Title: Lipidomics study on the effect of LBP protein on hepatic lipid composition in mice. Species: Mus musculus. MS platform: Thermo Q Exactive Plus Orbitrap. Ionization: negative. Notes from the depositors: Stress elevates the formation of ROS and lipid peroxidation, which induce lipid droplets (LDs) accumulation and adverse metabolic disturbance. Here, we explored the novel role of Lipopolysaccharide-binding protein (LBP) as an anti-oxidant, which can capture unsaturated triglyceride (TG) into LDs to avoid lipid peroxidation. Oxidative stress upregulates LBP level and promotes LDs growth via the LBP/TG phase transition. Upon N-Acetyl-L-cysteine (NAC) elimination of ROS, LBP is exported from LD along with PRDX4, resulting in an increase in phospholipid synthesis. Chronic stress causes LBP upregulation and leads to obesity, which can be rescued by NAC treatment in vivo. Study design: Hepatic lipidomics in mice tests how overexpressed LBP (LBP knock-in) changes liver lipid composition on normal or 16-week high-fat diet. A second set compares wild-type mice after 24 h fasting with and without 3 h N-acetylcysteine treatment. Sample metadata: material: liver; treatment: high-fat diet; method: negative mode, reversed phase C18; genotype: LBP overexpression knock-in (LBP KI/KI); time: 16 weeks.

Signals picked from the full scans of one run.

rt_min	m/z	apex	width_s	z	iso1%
16.32	205.8378	5.3e4	21	-	-
16.32	208.9426	4.8e4	26	-	-
16.32	283.7761	4.1e4	10	-	-
16.32	835.6109	4.1e4	45	-	-
16.32	763.6054	4.0e4	10	-	-
16.32	393.8912	3.6e4	43	-	-
16.34	402.8822	1.1e5	61	-	-
16.34	341.1065	7.4e4	145	-	-
16.34	988.8309	6.4e4	5	-	-
16.39	874.7821	1.3e5	7	1	53
16.39	527.3914	6.4e4	22	-	-
16.39	962.8136	5.9e4	5	-	-
16.41	900.7967	8.2e4	8	-	-
16.41	225.9582	7.4e4	122	-	-
16.41	926.8120	5.1e4	8	1	90
16.41	223.1322	3.7e4	125	-	-
16.43	214.9923	6.5e4	91	-	-
16.46	315.1790	3.9e4	14	-	-
16.46	306.0921	3.7e4	43	-	-
16.48	239.0578	2.0e5	6	-	-
16.48	313.0763	1.5e5	6	-	-
16.48	230.0473	9.3e4	47	-	-
16.48	457.3142	8.7e4	190	-	-
16.48	404.9262	7.2e4	32	-	-
16.48	486.3485	5.9e4	67	-	-
16.48	215.0677	5.2e4	21	-	-
16.48	214.9536	4.3e4	8	-	-
16.48	268.0053	4.0e4	116	-	-
16.48	225.1476	4.0e4	222	-	-
16.50	234.1560	4.3e4	38	-	-
16.50	203.0907	4.1e4	132	-	-
16.52	239.9011	2.5e5	128	-	-
16.52	309.1688	7.8e4	48	-	-
16.52	336.9391	7.3e4	18	-	-
16.52	299.0966	3.9e4	36	-	-
16.52	243.0603	3.6e4	11	-	-
16.55	285.9065	9.4e4	100	-	-
16.55	1403.9860	7.9e4	8	1	127
16.55	214.9496	6.5e4	40	-	-
16.55	283.2258	4.7e4	48	-	-
